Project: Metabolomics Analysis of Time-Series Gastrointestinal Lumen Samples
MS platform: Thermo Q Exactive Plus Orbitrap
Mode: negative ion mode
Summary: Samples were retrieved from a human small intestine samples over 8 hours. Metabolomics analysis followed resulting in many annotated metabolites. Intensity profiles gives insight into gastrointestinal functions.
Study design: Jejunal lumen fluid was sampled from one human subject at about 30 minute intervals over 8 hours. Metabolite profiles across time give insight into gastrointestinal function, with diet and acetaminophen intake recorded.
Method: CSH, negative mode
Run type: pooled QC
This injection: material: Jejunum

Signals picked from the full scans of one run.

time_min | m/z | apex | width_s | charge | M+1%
8.05 | 212.100 | 1.6e5 | 18 | - | -
8.06 | 137.026 | 2.0e5 | 4 | - | -
8.07 | 670.590 | 4.6e5 | 5 | 1 | 41
8.07 | 694.634 | 2.5e5 | 4 | 1 | 54
8.08 | 507.373 | 1.7e5 | 3 | - | -
8.08 | 141.022 | 1.4e5 | 6 | - | -
8.10 | 447.217 | 1.1e5 | 3 | - | -
8.11 | 211.227 | 1.6e5 | 4 | - | -
8.11 | 212.926 | 1.9e5 | 4 | - | -
8.12 | 890.685 | 1.7e5 | 5 | 1 | 65
8.13 | 220.019 | 1.4e5 | 8 | - | -
8.13 | 450.314 | 1.3e5 | 3 | - | -
8.13 | 854.709 | 1.5e5 | 2 | - | -
8.15 | 141.009 | 1.6e5 | 14 | - | -
8.15 | 914.729 | 1.5e5 | 3 | - | -
8.15 | 470.267 | 1.1e5 | 14 | - | -
8.16 | 282.251 | 1.9e5 | 7 | - | -
8.17 | 212.055 | 4.0e5 | 8 | - | -
8.19 | 404.896 | 1.6e5 | 3 | - | -
8.19 | 482.332 | 1.7e5 | 6 | - | -
8.19 | 409.243 | 1.2e5 | 3 | - | -
8.20 | 669.567 | 1.9e5 | 4 | - | -
8.20 | 394.262 | 1.4e5 | 6 | - | -
8.20 | 479.482 | 1.4e5 | 3 | - | -
8.21 | 212.015 | 1.1e6 | 2 | - | -
8.21 | 659.537 | 4.9e5 | 4 | 1 | 47
8.21 | 439.282 | 1.5e5 | 3 | - | -
8.21 | 463.011 | 1.3e5 | 3 | - | -
8.21 | 394.287 | 1.3e5 | 3 | - | -
8.22 | 212.052 | 2.0e5 | 3 | - | -
8.24 | 156.996 | 1.4e5 | 2 | - | -
8.25 | 212.926 | 2.3e5 | 2 | - | -
8.25 | 137.026 | 2.0e5 | 4 | - | -
8.27 | 213.133 | 1.5e5 | 10 | - | -
8.27 | 685.553 | 1.1e5 | 3 | - | -
8.28 | 709.598 | 3.3e5 | 4 | 1 | 41
8.28 | 577.413 | 1.6e5 | 10 | - | -
8.28 | 219.006 | 1.2e5 | 2 | - | -
8.29 | 212.055 | 3.3e5 | 7 | - | -
8.29 | 116.927 | 1.3e5 | 5 | - | -
8.29 | 447.217 | 1.1e5 | 3 | - | -
8.30 | 135.034 | 2.1e5 | 13 | - | -
8.31 | 507.373 | 2.0e5 | 5 | - | -
8.31 | 256.956 | 1.5e5 | 2 | - | -
8.31 | 434.337 | 1.4e5 | 4 | - | -
8.31 | 271.940 | 1.2e5 | 6 | - | -
8.33 | 212.050 | 1.7e5 | 4 | - | -
8.33 | 141.021 | 1.6e5 | 4 | - | -
8.33 | 213.022 | 1.4e5 | 7 | - | -
8.34 | 374.893 | 1.2e5 | 4 | - | -
8.35 | 795.593 | 1.2e5 | 2 | - | -
8.35 | 227.201 | 1.2e5 | 3 | - | -
8.35 | 684.606 | 5.8e5 | 5 | 1 | 51
8.35 | 708.650 | 3.4e5 | 4 | - | -
8.35 | 137.026 | 2.7e5 | 5 | - | -
8.35 | 316.103 | 1.9e5 | 6 | - | -
8.35 | 711.625 | 1.6e5 | 3 | - | -
8.35 | 286.111 | 1.4e5 | 3 | - | -
8.35 | 694.635 | 1.2e5 | 2 | - | -
8.37 | 394.262 | 1.5e5 | 7 | - | -
8.37 | 212.055 | 3.5e5 | 9 | - | -
8.37 | 310.901 | 2.0e5 | 14 | - | -
8.37 | 686.604 | 1.9e5 | 4 | - | -
8.37 | 212.096 | 1.8e5 | 5 | - | -
8.37 | 709.654 | 1.7e5 | 4 | - | -
8.40 | 212.100 | 1.8e5 | 16 | - | -
8.41 | 819.638 | 2.0e5 | 3 | - | -
8.41 | 507.374 | 1.9e5 | 3 | - | -
8.41 | 220.019 | 1.3e5 | 3 | - | -
8.41 | 388.029 | 1.2e5 | 4 | - | -
8.42 | 777.591 | 1.7e5 | 8 | - | -
8.42 | 508.348 | 1.4e5 | 2 | - | -
8.42 | 297.152 | 1.3e5 | 2 | - | -
8.42 | 239.095 | 1.2e5 | 3 | - | -
8.42 | 256.956 | 1.2e5 | 5 | - | -
8.42 | 849.636 | 2.4e5 | 4 | 1 | 54
8.42 | 440.948 | 1.9e5 | 3 | - | -
8.43 | 142.019 | 8.9e5 | 3 | 1 | 6
8.43 | 873.681 | 2.5e5 | 5 | 1 | 66
8.43 | 135.034 | 2.2e5 | 10 | - | -
8.44 | 141.009 | 1.5e5 | 4 | - | -
8.45 | 297.997 | 1.1e5 | 3 | - | -
8.45 | 233.923 | 1.6e5 | 3 | - | -
8.45 | 114.935 | 1.2e5 | 4 | - | -
8.46 | 137.026 | 2.6e5 | 10 | - | -
8.46 | 496.889 | 1.2e5 | 2 | - | -
8.46 | 215.081 | 1.1e5 | 6 | - | -
8.47 | 420.321 | 1.3e5 | 6 | - | -
8.47 | 899.697 | 3.1e5 | 5 | 1 | 57
8.47 | 875.652 | 2.5e5 | 5 | 1 | 70
8.47 | 370.243 | 1.6e5 | 4 | - | -
8.47 | 148.112 | 1.5e5 | 3 | - | -
8.47 | 465.323 | 1.2e5 | 4 | - | -
8.47 | 352.928 | 1.1e5 | 3 | - | -
8.48 | 218.963 | 1.1e5 | 10 | - | -
8.49 | 447.217 | 1.2e5 | 4 | - | -
8.50 | 140.985 | 2.3e5 | 14 | - | -
8.52 | 233.154 | 1.3e5 | 5 | - | -
8.53 | 427.018 | 1.2e5 | 2 | - | -
8.53 | 211.226 | 1.9e5 | 4 | - | -
8.53 | 795.593 | 1.2e5 | 8 | 1 | 56
8.54 | 213.135 | 1.5e5 | 7 | - | -
8.54 | 292.945 | 1.3e5 | 2 | - | -
8.55 | 212.014 | 1.1e6 | 3 | - | -
8.55 | 212.127 | 1.1e6 | 3 | - | -
8.55 | 212.093 | 3.7e5 | 7 | - | -
8.56 | 278.938 | 1.1e5 | 12 | - | -
8.56 | 316.923 | 1.1e5 | 3 | - | -
8.57 | 116.927 | 1.6e5 | 4 | - | -
8.58 | 686.621 | 1.3e5 | 3 | - | -
8.61 | 212.048 | 1.6e5 | 5 | - | -
8.61 | 239.095 | 1.1e5 | 8 | - | -
8.63 | 211.928 | 1.1e5 | 9 | - | -
8.64 | 212.100 | 1.7e5 | 6 | - | -
8.64 | 121.028 | 1.4e5 | 3 | - | -
8.65 | 140.984 | 2.4e5 | 8 | - | -
8.65 | 620.463 | 1.5e5 | 8 | - | -
8.65 | 227.201 | 1.3e5 | 20 | - | -
8.66 | 141.046 | 2.0e5 | 19 | - | -
8.67 | 414.886 | 1.4e5 | 6 | - | -
8.67 | 300.911 | 1.4e5 | 4 | - | -
8.68 | 215.009 | 1.4e5 | 2 | - | -
8.69 | 199.169 | 1.5e5 | 2 | - | -
8.69 | 820.640 | 1.5e5 | 4 | - | -
8.69 | 591.607 | 1.2e5 | 17 | - | -
8.69 | 142.040 | 1.1e5 | 2 | - | -
8.69 | 137.026 | 2.4e5 | 2 | - | -
8.69 | 448.995 | 1.9e5 | 8 | - | -
8.69 | 778.593 | 1.1e5 | 5 | - | -
8.70 | 619.460 | 3.4e5 | 18 | - | -
8.70 | 211.226 | 2.0e5 | 6 | - | -
8.70 | 141.022 | 1.6e5 | 4 | - | -
8.70 | 297.997 | 1.2e5 | 18 | - | -
8.70 | 278.938 | 1.2e5 | 6 | - | -
8.71 | 118.028 | 2.4e5 | 2 | - | -
8.72 | 135.034 | 2.5e5 | 13 | - | -
8.72 | 137.026 | 2.7e5 | 6 | - | -
8.72 | 212.099 | 2.0e5 | 8 | - | -
8.72 | 212.052 | 1.9e5 | 5 | - | -
8.74 | 212.927 | 2.3e5 | 6 | - | -
8.76 | 212.127 | 7.9e5 | 3 | - | -
8.76 | 483.326 | 1.3e5 | 3 | - | -
8.77 | 212.055 | 3.4e5 | 14 | - | -
8.77 | 140.985 | 2.5e5 | 19 | - | -
8.77 | 203.022 | 1.1e5 | 7 | - | -
8.78 | 139.005 | 3.2e5 | 5 | - | -
8.80 | 316.977 | 1.2e5 | 10 | - | -
8.80 | 271.940 | 1.4e5 | 9 | - | -
8.80 | 470.267 | 1.3e5 | 5 | - | -
8.81 | 256.956 | 1.6e5 | 3 | - | -
8.81 | 186.112 | 1.3e5 | 3 | - | -
8.81 | 494.920 | 1.2e5 | 6 | - | -
8.81 | 246.980 | 1.2e5 | 8 | - | -
8.81 | 785.599 | 1.2e5 | 4 | - | -
8.82 | 809.644 | 1.9e5 | 3 | 1 | 66
8.83 | 212.055 | 3.3e5 | 6 | - | -
8.83 | 213.021 | 1.5e5 | 36 | - | -
8.83 | 116.971 | 2.7e5 | 45 | - | -
8.83 | 508.880 | 1.2e5 | 3 | - | -
8.84 | 135.034 | 2.1e5 | 28 | - | -
8.85 | 213.135 | 1.4e5 | 11 | - | -
8.85 | 412.917 | 1.4e5 | 3 | - | -
8.85 | 370.243 | 1.2e5 | 21 | - | -
8.85 | 420.322 | 1.2e5 | 9 | - | -
8.85 | 537.016 | 1.1e5 | 3 | - | -
8.85 | 262.926 | 1.1e5 | 7 | - | -
8.86 | 137.026 | 2.6e5 | 3 | - | -
8.86 | 394.262 | 1.5e5 | 5 | - | -
8.86 | 192.957 | 1.4e5 | 8 | - | -
8.86 | 288.908 | 1.2e5 | 2 | - | -
8.87 | 139.005 | 3.6e5 | 7 | - | -
8.88 | 141.021 | 1.7e5 | 3 | - | -
8.88 | 347.010 | 1.2e5 | 2 | - | -
8.89 | 269.248 | 1.5e5 | 6 | - | -
8.89 | 382.914 | 1.4e5 | 11 | - | -
8.89 | 227.201 | 1.2e5 | 6 | - | -
8.89 | 137.026 | 2.3e5 | 6 | - | -
8.91 | 297.152 | 1.4e5 | 7 | - | -
8.91 | 115.919 | 1.4e5 | 2 | - | -
8.91 | 199.169 | 1.7e5 | 2 | - | -
8.91 | 362.981 | 1.3e5 | 2 | - | -
8.93 | 212.103 | 1.3e5 | 3 | - | -
8.93 | 212.096 | 2.2e5 | 22 | - | -
8.93 | 212.049 | 1.5e5 | 13 | - | -
8.93 | 795.594 | 1.3e5 | 6 | - | -
8.93 | 274.971 | 1.2e5 | 3 | - | -
8.96 | 619.460 | 2.3e5 | 3 | - | -
8.96 | 141.021 | 2.1e5 | 7 | - | -
8.96 | 439.283 | 2.0e5 | 4 | - | -
8.96 | 778.593 | 1.2e5 | 3 | - | -
8.98 | 434.337 | 1.8e5 | 9 | - | -
8.98 | 218.962 | 1.3e5 | 7 | - | -
8.98 | 279.232 | 1.2e5 | 5 | - | -
8.98 | 370.868 | 1.2e5 | 7 | - | -
8.99 | 292.891 | 2.5e5 | 20 | - | -
9.00 | 186.112 | 1.3e5 | 3 | - | -
9.01 | 142.019 | 9.1e5 | 3 | - | -
9.01 | 129.091 | 1.2e5 | 12 | - | -
9.01 | 240.944 | 1.8e5 | 8 | - | -
9.03 | 137.026 | 2.6e5 | 2 | - | -
9.03 | 212.099 | 2.0e5 | 8 | - | -
9.03 | 448.996 | 1.5e5 | 3 | - | -
9.03 | 115.919 | 1.5e5 | 3 | - | -
9.06 | 212.052 | 2.1e5 | 4 | - | -
9.06 | 141.022 | 1.9e5 | 4 | - | -
9.06 | 447.217 | 1.2e5 | 21 | - | -
9.08 | 198.058 | 2.1e5 | 56 | - | -
9.09 | 383.174 | 1.2e5 | 3 | - | -
9.09 | 159.101 | 1.2e5 | 2 | - | -
9.09 | 494.920 | 1.4e5 | 9 | - | -
9.09 | 292.945 | 1.3e5 | 10 | - | -
9.10 | 212.133 | 1.2e6 | 3 | - | -
9.10 | 507.373 | 2.2e5 | 11 | - | -
9.10 | 155.946 | 2.0e5 | 9 | - | -
9.11 | 212.127 | 7.0e5 | 3 | - | -
9.11 | 777.591 | 2.3e5 | 7 | - | -
9.11 | 577.413 | 1.9e5 | 5 | - | -
9.12 | 379.268 | 1.7e5 | 2 | - | -
9.12 | 420.322 | 1.4e5 | 1 | - | -
9.14 | 141.022 | 1.9e5 | 4 | - | -
9.14 | 212.926 | 2.1e5 | 3 | - | -
9.15 | 141.009 | 1.7e5 | 4 | - | -
9.15 | 316.923 | 1.2e5 | 8 | - | -
9.16 | 239.095 | 1.5e5 | 3 | - | -
9.16 | 212.103 | 1.5e5 | 8 | - | -
9.17 | 212.052 | 1.8e5 | 4 | - | -
9.17 | 508.935 | 1.7e5 | 3 | - | -
9.17 | 497.001 | 1.3e5 | 2 | - | -
9.17 | 212.096 | 1.8e5 | 11 | - | -
9.17 | 409.244 | 1.6e5 | 3 | - | -
9.17 | 141.009 | 1.5e5 | 2 | - | -
9.17 | 891.678 | 1.3e5 | 2 | - | -
9.17 | 365.266 | 1.3e5 | 2 | - | -
9.17 | 778.593 | 1.2e5 | 13 | - | -
9.18 | 137.026 | 2.6e5 | 6 | - | -
9.18 | 414.886 | 2.0e5 | 3 | - | -
9.19 | 212.134 | 9.4e5 | 3 | 1 | 10
9.19 | 141.022 | 1.7e5 | 3 | - | -
9.19 | 211.226 | 1.7e5 | 3 | - | -
9.20 | 286.911 | 1.8e5 | 13 | - | -
9.21 | 146.964 | 1.7e5 | 2 | - | -
9.22 | 248.996 | 1.3e5 | 8 | - | -
9.22 | 141.009 | 1.8e5 | 2 | - | -
9.22 | 486.899 | 1.5e5 | 3 | - | -
9.22 | 240.945 | 1.5e5 | 7 | - | -
9.23 | 212.055 | 3.6e5 | 26 | - | -
9.23 | 219.006 | 1.3e5 | 3 | - | -
9.24 | 143.020 | 3.1e5 | 56 | - | -
9.24 | 115.919 | 1.6e5 | 3 | - | -
9.24 | 426.981 | 1.3e5 | 23 | - | -
9.24 | 522.951 | 1.2e5 | 11 | - | -
9.24 | 141.022 | 1.9e5 | 2 | - | -
9.26 | 140.984 | 2.7e5 | 7 | - | -
9.26 | 374.893 | 1.7e5 | 3 | - | -
9.26 | 347.010 | 1.5e5 | 5 | - | -
9.27 | 705.552 | 1.5e5 | 3 | - | -
9.27 | 398.985 | 1.5e5 | 4 | - | -
9.27 | 234.920 | 2.4e5 | 27 | - | -
9.27 | 141.009 | 1.9e5 | 3 | - | -
9.28 | 140.986 | 2.3e5 | 4 | - | -
9.29 | 141.047 | 2.4e5 | 3 | - | -
9.29 | 212.052 | 2.0e5 | 3 | - | -
9.29 | 434.980 | 1.4e5 | 4 | - | -
9.30 | 300.009 | 1.5e5 | 6 | - | -
9.30 | 403.306 | 1.2e5 | 6 | - | -
9.31 | 140.984 | 2.6e5 | 3 | - | -
9.31 | 135.034 | 2.2e5 | 8 | - | -
9.31 | 159.101 | 1.3e5 | 3 | - | -
9.32 | 445.220 | 2.2e5 | 9 | - | -
9.32 | 310.901 | 1.6e5 | 8 | - | -
9.32 | 478.933 | 1.2e5 | 19 | - | -
9.32 | 199.169 | 1.4e5 | 3 | - | -
9.32 | 157.011 | 1.1e5 | 3 | - | -
9.34 | 500.915 | 1.8e5 | 2 | - | -
9.34 | 508.348 | 1.7e5 | 7 | - | -
9.34 | 213.014 | 1.4e5 | 2 | - | -
9.34 | 633.655 | 1.4e5 | 2 | - | -
9.34 | 352.928 | 1.3e5 | 4 | - | -
9.35 | 211.226 | 2.0e5 | 2 | - | -
9.35 | 494.920 | 1.2e5 | 5 | - | -
9.36 | 157.086 | 2.1e5 | 5 | - | -
9.38 | 418.912 | 2.1e5 | 24 | - | -
9.38 | 382.914 | 1.7e5 | 6 | - | -
9.38 | 316.923 | 1.4e5 | 3 | - | -
9.38 | 157.010 | 1.1e5 | 4 | - | -
9.40 | 212.020 | 1.1e6 | 4 | - | -
9.40 | 537.015 | 1.8e5 | 2 | - | -
9.42 | 748.613 | 3.3e5 | 4 | 1 | 42
9.42 | 137.026 | 2.9e5 | 7 | - | -
9.42 | 482.985 | 1.4e5 | 3 | - | -
9.43 | 174.991 | 1.3e5 | 4 | - | -
9.44 | 450.314 | 1.3e5 | 4 | - | -
9.44 | 747.607 | 2.8e5 | 5 | - | -
9.44 | 240.945 | 1.8e5 | 8 | - | -
9.44 | 805.622 | 1.5e5 | 3 | - | -
9.45 | 212.055 | 2.7e5 | 4 | - | -
9.45 | 115.919 | 1.7e5 | 3 | - | -
9.46 | 141.022 | 1.8e5 | 5 | - | -
9.46 | 297.152 | 1.4e5 | 3 | - | -
9.46 | 352.977 | 1.3e5 | 4 | - | -
9.47 | 217.038 | 1.9e5 | 3 | - | -
9.47 | 486.899 | 1.6e5 | 2 | - | -
9.47 | 469.210 | 1.3e5 | 5 | - | -
9.47 | 434.980 | 1.2e5 | 14 | - | -
9.48 | 508.936 | 1.9e5 | 3 | - | -
9.49 | 212.133 | 1.2e6 | 3 | - | -
9.49 | 470.267 | 1.3e5 | 8 | - | -
9.49 | 795.594 | 1.7e5 | 6 | - | -
9.49 | 416.975 | 1.3e5 | 5 | - | -
9.51 | 201.024 | 2.5e5 | 49 | - | -
9.51 | 394.287 | 1.8e5 | 5 | - | -
9.52 | 141.009 | 2.1e5 | 9 | - | -
9.53 | 135.034 | 2.4e5 | 8 | - | -
9.53 | 137.026 | 2.3e5 | 4 | - | -
9.53 | 212.096 | 2.3e5 | 17 | - | -
9.53 | 439.282 | 2.2e5 | 4 | - | -
9.53 | 212.048 | 2.0e5 | 4 | - | -
9.53 | 188.970 | 1.4e5 | 8 | - | -
9.53 | 246.980 | 1.2e5 | 22 | - | -
9.54 | 136.990 | 1.8e5 | 2 | - | -
9.54 | 227.201 | 1.4e5 | 6 | - | -
9.55 | 220.995 | 2.2e5 | 5 | - | -
9.55 | 363.256 | 1.3e5 | 3 | - | -
9.55 | 891.677 | 1.3e5 | 14 | - | -
9.55 | 292.891 | 1.9e5 | 16 | - | -
9.55 | 445.353 | 1.5e5 | 3 | - | -
9.56 | 212.055 | 3.1e5 | 4 | - | -
9.57 | 154.995 | 1.2e5 | 13 | - | -
9.57 | 212.133 | 1.1e6 | 4 | 1 | 14
9.57 | 141.022 | 2.2e5 | 9 | - | -
9.57 | 140.986 | 2.2e5 | 3 | - | -
9.57 | 198.058 | 2.1e5 | 4 | - | -
9.57 | 483.327 | 1.6e5 | 10 | - | -
9.58 | 332.270 | 1.2e5 | 6 | - | -
9.59 | 213.133 | 1.5e5 | 9 | - | -
9.59 | 219.006 | 1.3e5 | 6 | - | -
9.60 | 212.103 | 1.6e5 | 2 | - | -
9.60 | 465.324 | 1.4e5 | 2 | - | -
9.61 | 233.923 | 1.7e5 | 5 | - | -
9.61 | 135.034 | 2.2e5 | 11 | - | -
9.63 | 121.028 | 1.7e5 | 2 | - | -
9.64 | 137.026 | 3.0e5 | 6 | - | -
9.64 | 336.909 | 2.3e5 | 5 | - | -
9.64 | 445.220 | 2.0e5 | 4 | - | -
9.64 | 232.978 | 1.8e5 | 2 | - | -
9.66 | 137.026 | 1.9e5 | 2 | - | -
9.66 | 486.899 | 1.7e5 | 4 | - | -
9.66 | 171.138 | 1.7e5 | 5 | - | -
9.67 | 140.984 | 2.8e5 | 7 | - | -
9.67 | 374.894 | 1.5e5 | 3 | - | -
9.67 | 213.020 | 1.5e5 | 6 | - | -
9.67 | 141.009 | 2.1e5 | 7 | - | -
9.67 | 286.911 | 1.8e5 | 6 | - | -
9.68 | 805.622 | 1.8e5 | 2 | - | -
9.70 | 316.977 | 1.5e5 | 6 | - | -
9.71 | 212.020 | 9.4e5 | 2 | 1 | 9
9.72 | 141.009 | 1.7e5 | 3 | - | -
9.72 | 426.981 | 1.3e5 | 6 | - | -
9.73 | 137.026 | 2.6e5 | 8 | - | -
9.74 | 156.011 | 7.3e5 | 76 | - | -
9.74 | 163.111 | 2.4e5 | 5 | - | -
9.75 | 141.022 | 2.2e5 | 13 | - | -
9.75 | 282.251 | 1.6e5 | 4 | - | -
9.75 | 256.956 | 1.4e5 | 3 | - | -
9.75 | 300.911 | 1.3e5 | 5 | - | -
9.75 | 140.985 | 2.9e5 | 3 | - | -
9.75 | 394.287 | 1.6e5 | 6 | - | -
9.76 | 492.361 | 3.1e5 | 3 | - | -
9.76 | 426.981 | 1.4e5 | 2 | - | -
9.78 | 404.896 | 2.0e5 | 4 | - | -
9.78 | 213.134 | 1.5e5 | 5 | - | -
9.79 | 141.009 | 2.2e5 | 5 | - | -
9.80 | 705.552 | 1.6e5 | 7 | - | -
9.80 | 352.977 | 1.5e5 | 6 | - | -
9.80 | 262.926 | 1.3e5 | 8 | - | -
9.80 | 819.638 | 4.3e5 | 39 | 1 | 64
9.80 | 141.052 | 3.8e5 | 15 | - | -
9.80 | 141.045 | 2.9e5 | 37 | - | -
9.80 | 212.927 | 2.3e5 | 7 | - | -
9.80 | 795.594 | 2.2e5 | 4 | - | -
9.80 | 300.009 | 1.6e5 | 3 | - | -
9.80 | 797.592 | 1.4e5 | 2 | - | -
9.82 | 141.022 | 2.1e5 | 7 | - | -
9.83 | 212.052 | 2.1e5 | 7 | - | -
9.83 | 141.009 | 2.2e5 | 3 | - | -
9.83 | 796.597 | 1.2e5 | 7 | - | -
9.85 | 418.912 | 2.2e5 | 15 | - | -
9.86 | 139.006 | 4.0e5 | 61 | - | -
9.86 | 140.985 | 2.9e5 | 6 | - | -
9.86 | 212.926 | 2.6e5 | 2 | - | -
9.86 | 211.226 | 2.5e5 | 2 | - | -
9.87 | 143.106 | 5.1e5 | 80 | - | -
9.88 | 271.940 | 1.6e5 | 6 | - | -
9.88 | 148.112 | 1.5e5 | 2 | - | -
9.89 | 137.026 | 3.0e5 | 7 | - | -
9.89 | 141.009 | 2.3e5 | 5 | - | -
9.89 | 537.015 | 1.7e5 | 6 | - | -
9.89 | 821.640 | 1.3e5 | 11 | - | -
9.89 | 310.901 | 1.8e5 | 5 | - | -
9.89 | 398.985 | 1.7e5 | 4 | - | -
